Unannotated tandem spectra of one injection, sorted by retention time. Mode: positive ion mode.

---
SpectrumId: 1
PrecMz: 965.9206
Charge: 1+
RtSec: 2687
masses: [85.0361,102.1220,103.1050,548.1950,551.7701,605.8170,771.9100,777.4941,854.0201,965.9160]
heights: [26,100,43,10,9,11,13,9,10,13]

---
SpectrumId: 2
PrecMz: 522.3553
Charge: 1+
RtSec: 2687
masses: [88.0910,102.1310,104.0380,184.0630,185.0621,339.2860,356.2730,358.8340,504.3281,505.9130]
heights: [5,7,51,100,4,4,4,3,15,5]

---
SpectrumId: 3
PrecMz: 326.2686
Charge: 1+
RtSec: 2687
masses: [56.9580,58.9790,71.0880,85.0701,89.0971,117.0641,121.1160,183.1151,241.9850,284.1211]
heights: [32,70,18,12,12,12,23,10,100,16]

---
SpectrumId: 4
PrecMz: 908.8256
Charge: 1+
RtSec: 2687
masses: [74.0630,80.9690,95.0400,109.0741,603.6340,605.5891,606.6230,609.5360,625.5790,627.5881]
heights: [16,6,8,7,37,77,5,7,70,100]

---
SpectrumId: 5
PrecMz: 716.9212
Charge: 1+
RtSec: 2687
masses: [384.7760,385.7960,426.8360,427.7310,442.7861,469.8531,511.9120,515.9050,579.9771,606.9880]
heights: [30,43,29,38,30,67,100,31,44,47]

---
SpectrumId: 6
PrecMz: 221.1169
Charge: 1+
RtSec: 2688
masses: [73.0650,73.9710,74.9610,87.0100,91.0220,92.1000,94.8830,136.9320,162.1070,166.0490]
heights: [75,47,6,5,100,51,5,5,9,6]

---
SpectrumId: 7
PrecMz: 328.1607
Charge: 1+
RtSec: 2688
masses: [57.0670,71.0730,73.0300,91.0610,98.9970,216.0031,221.0410,224.9740,227.0160,239.0121]
heights: [10,6,8,8,19,6,82,40,5,100]

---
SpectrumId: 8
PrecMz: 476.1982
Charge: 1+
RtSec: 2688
masses: [87.9920,141.9840,149.0350,167.0061,202.1660,226.0741,240.1041,241.1040,298.1380,372.0591]
heights: [70,39,60,43,51,47,41,78,48,100]

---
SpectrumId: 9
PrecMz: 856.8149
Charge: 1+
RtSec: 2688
masses: [82.9270,95.0730,184.1380,552.6320,553.5770,554.5181,555.7390,581.6530,582.6050,583.5891]
heights: [13,12,36,23,39,41,15,77,100,67]

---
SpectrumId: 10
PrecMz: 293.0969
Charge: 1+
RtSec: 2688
masses: [56.9781,59.0001,95.0320,101.0451,123.0250,148.9840,197.0260,237.1050,251.2210,275.3411]
heights: [9,8,8,100,94,17,9,10,9,10]

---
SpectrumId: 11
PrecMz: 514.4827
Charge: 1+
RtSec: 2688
masses: [88.0701,89.1060,225.0720,357.7520,371.9790,385.8670,399.4730,399.8711,459.2581,473.2940]
heights: [100,20,6,5,7,5,8,6,5,5]

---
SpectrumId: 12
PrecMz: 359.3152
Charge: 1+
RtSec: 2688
masses: [54.9300,56.9371,71.0400,73.0281,91.0650,97.1100,99.1070,100.0310,270.0510,341.0750]
heights: [9,14,13,10,7,12,100,48,12,8]

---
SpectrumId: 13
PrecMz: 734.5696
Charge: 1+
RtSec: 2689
masses: [86.0400,184.1020,185.0770,328.1930,414.2821,485.0020,494.8270,524.8121,545.5270,657.7920]
heights: [3,100,14,2,2,3,2,2,2,2]

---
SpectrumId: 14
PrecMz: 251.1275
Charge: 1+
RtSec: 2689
masses: [57.0061,59.0041,95.0280,99.0281,120.0291,148.9621,153.0150,163.0860,232.9330,233.2860]
heights: [10,100,10,23,6,26,8,4,5,7]

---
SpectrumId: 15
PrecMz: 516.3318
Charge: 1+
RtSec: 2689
masses: [89.0810,119.0380,127.1091,133.1600,135.0511,155.1581,327.2530,355.2471,415.1770,425.4720]
heights: [8,100,6,8,18,5,11,27,10,6]

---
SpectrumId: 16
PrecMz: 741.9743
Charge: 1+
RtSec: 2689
masses: [184.0000,410.8130,425.7191,452.8170,468.3440,494.9051,510.1170,537.1920,618.8600,619.3060]
heights: [31,45,25,32,23,33,38,100,72,28]

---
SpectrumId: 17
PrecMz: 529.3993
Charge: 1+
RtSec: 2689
masses: [85.0970,102.0860,104.0900,144.9840,184.0390,258.0890,285.0441,473.3860,511.4810,529.4010]
heights: [4,56,78,4,100,4,3,3,21,90]

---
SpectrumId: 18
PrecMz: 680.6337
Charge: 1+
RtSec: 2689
masses: [312.2450,439.0690,472.9210,495.3580,551.3860,556.9760,607.4391,662.6071,663.5390,680.6240]
heights: [13,5,5,21,38,7,17,5,18,100]

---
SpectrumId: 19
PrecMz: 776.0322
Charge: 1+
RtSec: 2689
masses: [386.8670,429.9100,470.7540,471.9671,513.0420,513.6680,545.9680,547.0651,566.9600,719.1790]
heights: [42,66,53,61,63,71,100,41,43,59]

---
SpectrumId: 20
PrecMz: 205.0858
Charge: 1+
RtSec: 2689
masses: [57.0200,121.9600,132.8530,134.0040,149.8191,150.1420,163.9541,177.8830,188.0740,191.0221]
heights: [72,55,53,64,90,79,73,84,100,69]

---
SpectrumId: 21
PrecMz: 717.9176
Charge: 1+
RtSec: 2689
masses: [184.1240,384.7870,427.7211,429.8111,471.8310,553.9920,555.0280,616.7970,658.8220,659.2181]
heights: [100,21,23,29,26,19,20,20,28,20]

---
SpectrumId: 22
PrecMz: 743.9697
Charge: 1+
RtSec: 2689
masses: [88.0630,184.1081,286.2621,471.7860,498.9730,513.7841,539.7061,540.8580,622.0520,622.8411]
heights: [20,53,100,20,29,42,20,80,19,51]

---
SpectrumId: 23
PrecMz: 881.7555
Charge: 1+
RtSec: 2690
masses: [95.0451,577.6071,578.5920,579.6350,580.5850,581.5480,582.5621,606.6350,607.6250,608.6050]
heights: [18,13,42,77,100,89,53,37,76,83]

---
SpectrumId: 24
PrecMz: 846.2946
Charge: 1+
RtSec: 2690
masses: [73.9711,167.0091,221.0830,222.2090,225.1511,226.0841,238.8241,239.2740,295.1710,548.1031]
heights: [43,64,68,39,78,94,69,91,100,40]

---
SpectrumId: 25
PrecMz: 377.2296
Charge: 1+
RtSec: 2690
masses: [102.1011,135.0551,164.0091,178.9540,184.9920,187.0390,318.2580,335.1780,335.7000,336.1140]
heights: [100,7,5,10,7,5,6,11,6,54]

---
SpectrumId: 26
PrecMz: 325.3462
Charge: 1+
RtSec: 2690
masses: [56.9330,69.0180,71.0571,83.0790,85.0991,94.9661,97.1210,111.1070,265.2550,307.2201]
heights: [100,52,44,54,40,41,38,30,29,30]

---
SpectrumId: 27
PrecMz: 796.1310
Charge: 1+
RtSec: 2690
masses: [86.0200,102.0891,184.1050,412.9260,523.3701,526.9100,533.6071,551.5290,649.3980,736.9940]
heights: [15,100,75,11,11,11,38,21,11,14]

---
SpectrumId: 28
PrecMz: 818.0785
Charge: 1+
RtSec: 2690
masses: [184.0790,184.7810,359.1730,498.8610,510.7501,511.2361,525.7870,526.8221,552.9370,758.0290]
heights: [79,28,46,22,30,23,24,25,100,24]

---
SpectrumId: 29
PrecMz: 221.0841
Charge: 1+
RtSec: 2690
masses: [56.9831,73.0171,75.0390,91.0461,93.0720,109.0500,121.0781,148.9420,176.9650,208.9111]
heights: [4,19,8,22,9,4,5,100,5,9]

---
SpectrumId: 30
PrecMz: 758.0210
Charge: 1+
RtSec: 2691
masses: [183.9270,281.0871,299.0490,355.2310,359.0390,384.6711,414.8960,426.8170,429.0701,552.9730]
heights: [100,8,34,7,19,8,8,7,7,7]

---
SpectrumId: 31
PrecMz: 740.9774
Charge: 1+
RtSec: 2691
masses: [184.0811,185.0540,424.4720,467.4560,493.8170,495.5530,508.8170,534.9841,535.9371,617.9700]
heights: [100,25,17,24,20,21,15,20,31,56]

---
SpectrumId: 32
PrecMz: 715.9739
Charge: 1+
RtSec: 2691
masses: [358.7401,386.8250,428.7350,443.7440,470.9471,512.9351,523.8860,565.8810,580.9670,608.0291]
heights: [32,67,49,35,44,100,59,45,39,52]

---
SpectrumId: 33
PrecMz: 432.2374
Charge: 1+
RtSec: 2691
masses: [68.9830,73.0441,99.1170,107.0481,119.0910,135.0571,143.1481,147.1420,327.9731,361.8930]
heights: [6,5,8,6,100,30,5,5,6,8]

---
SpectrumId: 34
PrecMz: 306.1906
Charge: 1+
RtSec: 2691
masses: [57.0110,71.0461,73.0750,81.0830,88.0920,99.0591,121.0601,190.1231,218.9330,288.1170]
heights: [6,5,11,5,30,100,5,7,4,9]

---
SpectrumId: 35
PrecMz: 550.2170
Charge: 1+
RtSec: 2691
masses: [222.1870,223.1380,239.1131,240.2090,298.1711,357.0090,385.2140,426.8210,468.8720,510.8120]
heights: [8,10,10,15,7,23,27,100,67,29]

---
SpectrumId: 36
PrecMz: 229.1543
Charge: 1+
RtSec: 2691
masses: [68.9790,100.0450,101.1090,113.1330,114.0440,115.0470,156.0491,170.1120,184.0700,212.1400]
heights: [22,100,54,35,30,18,33,21,49,24]

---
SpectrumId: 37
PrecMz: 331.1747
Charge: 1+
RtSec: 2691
masses: [56.9480,80.9480,91.0690,92.0210,95.0301,98.9611,108.0311,117.0801,229.0490,271.1611]
heights: [8,8,11,6,7,100,7,6,15,9]

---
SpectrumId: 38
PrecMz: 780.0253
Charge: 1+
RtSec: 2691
masses: [88.0690,184.1090,387.3401,472.8590,513.8070,515.0100,524.0360,529.8461,551.0300,761.8480]
heights: [86,50,33,42,35,34,38,37,100,38]

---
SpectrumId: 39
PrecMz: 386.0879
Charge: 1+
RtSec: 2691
masses: [74.0670,148.9931,221.0511,222.0840,225.0701,226.0020,239.1160,240.0240,300.0001,357.9991]
heights: [27,36,25,40,94,100,38,52,28,82]

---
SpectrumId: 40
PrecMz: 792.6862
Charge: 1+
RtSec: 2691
masses: [86.0581,141.9290,184.0240,314.2470,315.3401,400.8671,521.6610,547.5270,549.5020,651.4860]
heights: [5,11,100,5,9,4,12,6,6,10]

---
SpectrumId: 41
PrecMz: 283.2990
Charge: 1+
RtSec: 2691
masses: [54.9051,56.9661,88.0640,142.1301]
heights: [10,1,37,100]

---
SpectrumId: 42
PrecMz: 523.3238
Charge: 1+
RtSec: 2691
masses: [56.9970,71.1010,81.0100,95.0411,109.1060,111.0720,184.0390,225.1740,359.7411,463.4490]
heights: [51,64,35,51,31,32,77,27,21,100]

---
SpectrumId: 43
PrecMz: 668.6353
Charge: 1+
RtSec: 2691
masses: [95.1271,109.0840,135.1500,147.0871,161.1410,243.2301,259.2600,369.3310,370.1500,371.3871]
heights: [14,10,22,23,28,11,10,100,80,17]

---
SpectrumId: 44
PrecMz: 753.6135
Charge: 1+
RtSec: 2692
masses: [147.1260,184.0090,184.9930,185.9920,354.6750,466.7940,508.7921,550.9140,559.9590,570.5320]
heights: [2,100,28,9,2,4,3,2,2,12]

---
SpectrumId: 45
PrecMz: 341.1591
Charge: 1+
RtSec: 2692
masses: [54.9330,57.0420,71.0141,73.0500,81.0210,85.0690,91.0390,95.0730,98.9481,324.9840]
heights: [4,4,6,34,5,4,100,5,45,23]

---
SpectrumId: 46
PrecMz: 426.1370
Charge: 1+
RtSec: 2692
masses: [101.0570,184.1920,229.0100,271.0440,349.0750,353.8031,355.7940,383.9651,397.7590,409.3331]
heights: [9,4,29,13,4,3,100,10,3,4]

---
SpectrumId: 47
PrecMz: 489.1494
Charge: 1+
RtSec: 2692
masses: [74.0461,104.9680,119.0770,122.9810,149.0320,377.2850,400.9680,411.1170,418.9491,429.1430]
heights: [24,100,17,48,17,13,30,67,47,14]

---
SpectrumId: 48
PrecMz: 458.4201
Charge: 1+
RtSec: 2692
masses: [74.0400,101.9730,127.1450,180.9440,185.2160,194.1330,199.0141,203.1440,308.1291,440.3340]
heights: [17,18,100,41,20,17,27,62,45,14]

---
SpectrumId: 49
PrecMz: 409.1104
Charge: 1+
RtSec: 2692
masses: [56.8970,95.0810,111.0491,228.9350,270.8950,271.2430,352.7491,353.2491,355.0450,382.7291]
heights: [10,9,9,100,43,28,12,9,14,11]

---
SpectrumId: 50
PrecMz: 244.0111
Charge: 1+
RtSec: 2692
masses: [54.9141,72.9231,83.0660,95.0721,114.0430,149.0690,160.0080,180.1420,188.0040,226.1180]
heights: [83,19,100,7,10,5,15,7,8,9]

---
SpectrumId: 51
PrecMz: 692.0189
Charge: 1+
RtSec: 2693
masses: [423.8460,465.8680,480.9571,507.7500,513.5070,522.7770,523.5960,550.0040,582.1220,632.0261]
heights: [21,30,20,21,13,16,11,100,11,21]

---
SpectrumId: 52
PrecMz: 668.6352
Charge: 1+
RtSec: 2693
masses: [109.1080,119.0280,147.0340,161.0931,245.0630,313.2400,314.1940,369.2361,397.2480,611.4270]
heights: [28,48,34,51,23,24,25,100,25,24]

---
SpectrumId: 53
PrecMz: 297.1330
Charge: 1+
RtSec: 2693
masses: [54.9490,56.9220,73.0570,90.9730,225.0860,225.9771,227.0500,228.9791,281.0171,282.9171]
heights: [21,25,22,19,36,17,100,18,23,18]

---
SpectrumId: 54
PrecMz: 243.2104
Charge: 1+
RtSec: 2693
masses: [54.9300,56.9880,81.0820,95.1171,105.0410,109.0251,147.1400,161.0010,173.0780,201.0990]
heights: [85,100,57,98,46,57,49,43,45,47]

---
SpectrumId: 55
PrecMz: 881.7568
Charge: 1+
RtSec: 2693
masses: [109.0511,553.4460,578.6090,579.5110,580.6140,581.6670,600.5870,607.5601,608.6600,609.6100]
heights: [48,44,75,51,100,72,77,52,71,48]

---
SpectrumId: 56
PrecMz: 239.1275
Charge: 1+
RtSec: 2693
masses: [57.0061,72.9990,89.0821,91.0230,95.0710,104.9810,109.0570,121.1040,162.9800,221.1880]
heights: [32,37,24,55,11,28,17,11,15,100]

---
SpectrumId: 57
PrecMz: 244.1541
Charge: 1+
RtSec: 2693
masses: [55.0321,57.0040,72.9491,83.0500,116.9580,159.8970,184.2381,188.0520,215.9480,226.1501]
heights: [75,9,32,100,7,22,7,13,10,12]

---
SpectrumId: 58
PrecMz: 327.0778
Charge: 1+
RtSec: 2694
masses: [56.9930,71.0161,73.0420,91.0900,98.9700,102.0470,220.9630,225.0790,239.0190,252.0090]
heights: [11,6,12,7,24,8,87,39,100,12]

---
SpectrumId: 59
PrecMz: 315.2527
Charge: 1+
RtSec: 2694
masses: [71.0130,81.0971,91.0530,92.0130,121.0570,139.1270,148.9091,185.0540,203.1261,226.0700]
heights: [24,31,33,23,36,100,26,23,93,33]

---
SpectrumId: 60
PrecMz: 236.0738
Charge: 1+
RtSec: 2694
masses: [56.9460,57.9581,95.0741,102.1100,104.0731,104.9421,141.0200,179.1151,180.0800,219.0421]
heights: [57,20,47,13,13,12,46,14,44,100]

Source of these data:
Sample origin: Homo sapiens
Mass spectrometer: Orbitrap Eclipse
Study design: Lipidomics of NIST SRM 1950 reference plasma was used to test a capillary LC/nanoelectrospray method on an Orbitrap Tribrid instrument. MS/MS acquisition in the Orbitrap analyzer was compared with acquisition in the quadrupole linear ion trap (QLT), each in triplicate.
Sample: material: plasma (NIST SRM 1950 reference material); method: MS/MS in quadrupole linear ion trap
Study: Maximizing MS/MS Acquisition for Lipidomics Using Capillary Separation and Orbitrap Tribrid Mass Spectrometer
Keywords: lipidomics, nanoLC, tribrid instrument
